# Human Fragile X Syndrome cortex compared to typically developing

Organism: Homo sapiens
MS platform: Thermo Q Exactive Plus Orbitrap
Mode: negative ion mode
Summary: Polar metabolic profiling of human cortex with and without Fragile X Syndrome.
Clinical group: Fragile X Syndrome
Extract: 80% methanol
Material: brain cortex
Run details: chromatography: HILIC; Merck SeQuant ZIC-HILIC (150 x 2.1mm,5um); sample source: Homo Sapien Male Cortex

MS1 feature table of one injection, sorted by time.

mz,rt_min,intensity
305.064,8.36,4.2e4
330.131,8.36,3.1e4
498.043,8.36,3.0e4
377.053,8.37,3.7e4
487.178,8.37,3.4e4
385.146,8.39,2.9e5
377.002,8.39,2.5e5
162.048,8.39,2.4e5
398.099,8.39,2.1e5
124.001,8.39,1.6e5
98.023,8.39,1.6e5
82.028,8.39,1.4e5
189.053,8.39,1.2e5
291.131,8.39,1.1e5
185.041,8.39,8.4e4
243.062,8.39,8.0e4
183.017,8.39,5.9e4
321.130,8.39,5.9e4
148.043,8.39,5.6e4
117.054,8.39,5.0e4
423.115,8.39,4.3e4
130.039,8.39,3.9e4
445.110,8.39,3.7e4
320.066,8.39,3.7e4
394.080,8.39,3.5e4
249.055,8.39,1.5e5
99.044,8.41,3.3e5
365.135,8.41,2.8e5
254.078,8.41,2.5e5
236.067,8.41,2.3e5
165.018,8.41,1.6e5
395.100,8.41,1.3e5
168.014,8.41,1.2e5
145.043,8.41,1.2e5
442.125,8.41,1.1e5
126.055,8.41,1.1e5
490.150,8.41,9.3e4
381.110,8.41,7.3e4
395.064,8.41,7.1e4
261.073,8.41,7.0e4
127.045,8.41,6.6e4
376.006,8.41,6.5e4
329.087,8.41,6.3e4
436.113,8.41,6.2e4
471.070,8.41,5.4e4
356.150,8.41,4.9e4
313.071,8.41,4.9e4
286.104,8.41,4.2e4
259.130,8.41,3.8e4
265.019,8.41,3.8e4
338.093,8.41,3.3e4
356.108,8.41,3.1e4
296.025,8.41,3.0e4
225.061,8.42,9.1e4
459.170,8.42,7.8e4
308.032,8.42,3.8e4
292.059,8.43,2.9e5
113.034,8.43,2.0e5
71.012,8.43,1.9e5
356.976,8.43,1.3e5
363.074,8.43,1.1e5
466.124,8.43,7.6e4
396.006,8.43,6.3e4
273.000,8.43,5.5e4
393.084,8.43,5.0e4
262.226,8.43,4.5e4
335.095,8.43,4.2e4
225.904,8.43,4.1e4
93.016,8.43,4.0e4
427.114,8.43,4.0e4
220.146,8.43,3.9e4
335.053,8.43,3.7e4
505.107,8.43,3.3e4
417.061,8.44,3.4e4
78.958,8.46,3.1e5
364.091,8.46,2.6e5
114.018,8.46,2.5e5
349.058,8.46,1.4e5
234.991,8.46,1.4e5
145.070,8.46,1.4e5
470.061,8.46,1.3e5
156.066,8.46,1.2e5
178.031,8.46,7.8e4
348.061,8.46,6.9e4
394.103,8.46,4.6e4
107.049,8.46,4.5e4
138.055,8.46,4.4e4
373.057,8.46,3.4e4
237.071,8.46,3.1e4
329.078,8.46,3.0e4
355.980,8.46,3.0e4
422.099,8.46,9.6e4
249.022,8.48,2.7e5
253.002,8.48,2.6e5
371.083,8.48,2.4e5
124.011,8.48,1.8e5
124.002,8.48,1.6e5
182.045,8.48,1.2e5
189.003,8.48,8.2e4
106.980,8.48,7.7e4
453.073,8.48,7.1e4
312.937,8.48,5.6e4
159.102,8.48,5.2e4
286.978,8.48,5.1e4
337.078,8.48,5.1e4
374.054,8.48,4.8e4
117.007,8.48,4.7e4
112.987,8.48,4.3e4
108.019,8.48,4.0e4
323.028,8.48,3.2e4
664.118,8.49,6.8e4
418.001,8.49,4.8e4
521.034,8.49,3.7e4
321.014,8.49,3.1e4
125.006,8.51,2.1e5
375.038,8.51,1.4e5
433.086,8.51,1.1e5
127.002,8.51,8.0e4
143.070,8.51,7.3e4
161.056,8.51,6.6e4
149.986,8.51,6.6e4
124.051,8.51,5.2e4
153.091,8.51,5.0e4
209.030,8.51,4.3e4
273.042,8.51,4.3e4
357.027,8.51,3.9e4
213.142,8.51,3.8e4
411.984,8.51,3.7e4
278.998,8.51,1.6e5
437.020,8.51,7.4e4
499.052,8.51,5.6e4
374.041,8.51,3.7e4
85.028,8.53,1.4e5
328.128,8.53,1.2e5
322.021,8.53,1.0e5
201.020,8.53,9.5e4
125.003,8.53,8.0e4
185.154,8.53,7.0e4
367.052,8.53,5.8e4
345.063,8.53,5.0e4
96.008,8.53,4.7e4
365.036,8.53,4.0e4
113.023,8.55,2.2e5
124.002,8.55,1.5e5
110.035,8.55,6.7e4
278.002,8.55,6.0e4
375.002,8.55,3.9e4
342.112,8.56,3.8e4
101.059,8.58,9.1e4
90.970,8.58,7.4e4
314.097,8.58,5.8e4
296.942,8.58,5.0e4
163.060,8.58,4.8e4
100.039,8.58,3.7e4
483.106,8.58,5.7e4
71.012,8.60,2.7e5
154.946,8.60,1.1e5
225.099,8.60,9.2e4
172.957,8.60,8.1e4
599.194,8.60,6.3e4
176.040,8.60,5.3e4
141.091,8.60,4.9e4
226.996,8.60,3.5e4
140.071,8.60,3.3e4
150.055,8.60,3.2e4
504.092,8.60,3.1e4
168.027,8.62,3.2e5
341.109,8.62,1.9e5
148.043,8.62,4.5e4
138.019,8.62,4.2e4
372.055,8.62,3.8e4
299.056,8.62,3.2e4
391.084,8.63,5.4e4
174.112,8.65,2.6e5
174.065,8.65,2.6e5
177.039,8.65,2.2e5
95.979,8.65,1.7e5
152.534,8.65,1.3e5
146.024,8.65,1.3e5
152.011,8.65,1.3e5
321.037,8.65,9.6e4
264.109,8.65,6.0e4
293.043,8.65,5.4e4
507.115,8.65,3.5e4
304.060,8.65,3.1e4
390.081,8.67,3.1e5
157.086,8.67,1.2e5
306.095,8.67,9.1e4
358.058,8.67,7.4e4
245.062,8.67,6.2e4
115.039,8.67,5.5e4
255.197,8.67,3.4e4
311.296,8.67,3.1e4
385.050,8.67,3.0e4
339.063,8.68,6.3e4
614.157,8.68,5.6e4
146.038,8.69,2.7e5
328.058,8.69,1.7e5
130.044,8.69,1.3e5
522.132,8.69,1.3e5
250.093,8.69,6.4e4
482.121,8.69,5.8e4
250.058,8.69,4.6e4
330.064,8.69,3.7e4
311.223,8.69,3.1e4
134.046,8.72,1.2e5
288.066,8.72,1.1e5
627.122,8.72,8.1e4
377.123,8.72,5.6e4
220.146,8.72,5.1e4
664.191,8.72,4.4e4
475.056,8.72,4.2e4
174.054,8.74,3.4e5
168.042,8.74,1.6e5
96.008,8.74,1.0e5
306.058,8.74,1.0e5
295.093,8.74,5.2e4
306.091,8.75,7.9e4
529.119,8.75,3.6e4
489.143,8.75,3.4e4
308.081,8.76,2.0e5
223.028,8.76,5.2e4
503.108,8.76,5.1e4
276.109,8.76,4.8e4
313.057,8.76,4.2e4
543.115,8.77,6.3e4
273.092,8.77,4.3e4
174.011,8.79,2.2e5
173.998,8.79,1.3e5
307.114,8.79,4.8e4
343.076,8.79,2.5e5
315.081,8.81,2.0e5
109.039,8.81,1.8e5
126.030,8.81,1.5e5
146.102,8.81,1.3e5
387.045,8.81,6.7e4
360.045,8.81,4.4e4
357.133,8.81,4.3e4
115.075,8.84,2.8e5
147.042,8.84,2.6e5
186.025,8.84,1.7e5
95.960,8.84,1.6e5
140.011,8.84,1.5e5
152.011,8.84,8.6e4
383.084,8.84,7.1e4
398.118,8.84,5.2e4
340.202,8.84,5.1e4
337.078,8.84,4.3e4
573.166,8.84,3.2e4
115.022,8.86,3.3e5
196.022,8.86,3.2e5
411.079,8.86,2.1e5
122.984,8.86,2.1e5
329.112,8.86,1.9e5
677.095,8.86,1.2e5
165.040,8.86,9.1e4
80.964,8.86,7.1e4
240.045,8.86,7.1e4
315.068,8.86,6.2e4
236.105,8.86,5.7e4
303.167,8.86,5.3e4
267.197,8.86,4.7e4
96.992,8.88,2.9e5
397.115,8.88,2.4e5
429.104,8.88,2.1e5
152.995,8.88,2.0e5
337.543,8.88,1.7e5
131.047,8.88,9.7e4
236.030,8.88,9.1e4
82.028,8.88,9.0e4
283.105,8.88,7.8e4
478.090,8.88,5.4e4
349.018,8.88,4.6e4
389.097,8.89,1.1e5
412.082,8.89,3.0e4
572.163,8.91,1.7e5
247.039,8.91,1.5e5
612.171,8.91,1.2e5
532.155,8.91,8.2e4
343.064,8.91,7.7e4
130.098,8.91,6.3e4
451.086,8.91,9.5e4
560.069,8.91,4.7e4
70.028,8.93,2.1e5
173.999,8.93,1.8e5
222.044,8.93,8.1e4
344.079,8.93,5.2e4
228.064,8.93,6.5e4
129.091,8.95,2.2e5
146.054,8.95,1.7e5
386.062,8.95,1.3e5
357.107,8.95,1.0e5
72.008,8.95,9.4e4
134.046,8.95,9.1e4
96.976,8.95,8.9e4
343.091,8.95,8.7e4
468.129,8.95,6.0e4
338.044,8.95,5.5e4
586.114,8.95,4.8e4
455.175,8.95,4.6e4
304.060,8.95,4.3e4
480.184,8.96,3.8e4
177.047,8.98,2.9e5
346.055,8.98,1.6e5
174.072,8.98,1.4e5
174.080,8.98,1.2e5
323.092,8.98,1.0e5
335.003,8.98,6.8e4
130.002,8.98,5.6e4
318.022,8.98,5.1e4
304.115,8.98,4.6e4
408.044,8.98,4.3e4
294.179,8.98,4.3e4
315.096,8.98,4.1e4
597.228,8.98,3.7e4
372.074,8.98,6.3e4
71.012,9.00,3.4e5
174.087,9.00,3.1e5
454.171,9.00,2.4e5
146.102,9.00,1.0e5
509.173,9.00,5.5e4
260.026,9.00,3.7e4
273.057,9.00,3.7e4
456.176,9.00,3.6e4
272.054,9.00,8.4e4
634.153,9.00,7.8e4
662.149,9.00,7.4e4
549.182,9.00,3.5e4
465.112,9.00,3.3e4
160.060,9.02,9.6e4
334.126,9.05,2.1e5
80.964,9.05,5.4e4
90.043,9.05,4.0e4
354.072,9.05,3.0e4
447.991,9.05,3.0e4
239.127,9.05,3.9e4
239.105,9.05,3.1e4
73.028,9.07,2.2e5
131.034,9.07,1.2e5
195.124,9.07,8.6e4
133.026,9.07,8.6e4
74.992,9.07,7.1e4
112.984,9.07,5.5e4
138.019,9.07,4.7e4
241.181,9.07,4.3e4
251.052,9.07,3.4e4
343.020,9.08,4.1e4
329.060,9.09,2.3e5
217.083,9.09,1.6e5
134.033,9.09,1.6e5
96.976,9.09,1.1e5
301.053,9.09,9.9e4
127.050,9.09,8.8e4
320.987,9.09,7.5e4
176.027,9.09,5.4e4
163.060,9.09,5.0e4
186.114,9.09,5.0e4
261.097,9.09,4.5e4
220.178,9.09,4.0e4
236.077,9.09,3.9e4
251.078,9.09,3.9e4
408.137,9.09,3.0e4
659.114,9.09,3.0e4
411.129,9.10,1.3e5
301.065,9.10,1.3e5
267.072,9.12,1.2e5
240.112,9.12,1.2e5
436.145,9.12,1.0e5
174.058,9.12,8.2e4
368.036,9.12,7.9e4
142.050,9.12,6.7e4
479.237,9.12,5.4e4
174.065,9.14,1.8e5
173.081,9.14,1.3e5
429.058,9.14,9.5e4
205.960,9.14,8.4e4
117.074,9.14,5.2e4
211.001,9.14,4.6e4
148.043,9.14,4.5e4
426.162,9.14,4.4e4
89.032,9.14,3.0e4
329.048,9.14,2.9e4
133.013,9.17,2.9e5
322.045,9.17,1.2e5
248.984,9.17,7.4e4
188.056,9.17,7.2e4
212.962,9.17,6.7e4
201.113,9.17,4.0e4
187.987,9.17,3.8e4
124.039,9.17,3.7e4
416.027,9.17,3.3e4
394.134,9.17,9.0e4
268.086,9.17,6.1e4
326.026,9.17,5.0e4
143.107,9.19,2.9e5
247.093,9.19,1.6e5
186.040,9.19,1.4e5
91.027,9.19,1.1e5
278.088,9.19,8.3e4
145.050,9.19,8.1e4
